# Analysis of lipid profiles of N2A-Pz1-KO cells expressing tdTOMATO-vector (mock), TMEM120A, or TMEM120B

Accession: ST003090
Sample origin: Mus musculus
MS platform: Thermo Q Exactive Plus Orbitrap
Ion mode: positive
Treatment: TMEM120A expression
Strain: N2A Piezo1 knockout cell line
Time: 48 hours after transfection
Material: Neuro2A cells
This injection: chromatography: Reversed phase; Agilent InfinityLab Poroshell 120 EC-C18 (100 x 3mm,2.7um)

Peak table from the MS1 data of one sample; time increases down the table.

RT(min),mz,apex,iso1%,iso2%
13.66,633.4255,4.1e5,109,-
13.67,752.5791,6.4e5,-,-
13.67,1162.8549,2.0e5,-,-
13.67,937.6556,1.8e5,-,-
13.67,864.5704,1.5e5,-,-
13.68,692.5224,5.9e5,40,-
13.68,765.5992,2.0e5,-,-
13.69,1151.3623,3.7e5,176,-
13.69,664.5267,2.4e5,-,-
13.69,797.6149,1.5e5,-,-
13.70,560.5005,4.0e5,-,-
13.70,784.0746,2.4e5,-,-
13.70,778.5356,1.8e5,-,-
13.70,861.6675,4.7e5,67,-
13.70,759.9175,3.2e5,54,-
13.70,802.3462,2.6e5,-,-
13.71,530.4771,8.6e5,-,-
13.71,796.6103,7.6e5,-,-
13.71,728.6023,4.4e5,-,-
13.71,822.5993,3.7e5,-,-
13.71,760.8658,2.6e5,-,-
13.71,760.8137,2.5e5,-,-
13.72,799.6028,6.7e5,-,-
13.72,755.5422,2.3e5,-,-
13.72,594.9420,1.3e5,-,-
13.73,818.6053,8.3e5,40,-
13.74,759.6284,4.8e5,-,-
13.74,531.4805,4.5e5,-,-
13.74,798.5388,2.9e5,-,-
13.74,625.6231,2.6e5,-,-
13.74,561.5034,1.6e5,-,-
13.75,639.6388,3.5e5,-,-
13.76,785.0831,8.1e5,-,-
13.76,778.5933,5.1e5,59,-
13.76,835.6877,3.7e5,64,-
13.76,399.2497,2.5e5,-,-
13.76,760.9695,2.2e5,-,-
13.76,495.4398,3.2e5,-,-
13.76,875.3044,2.6e5,-,-
13.76,746.6231,2.5e5,-,-
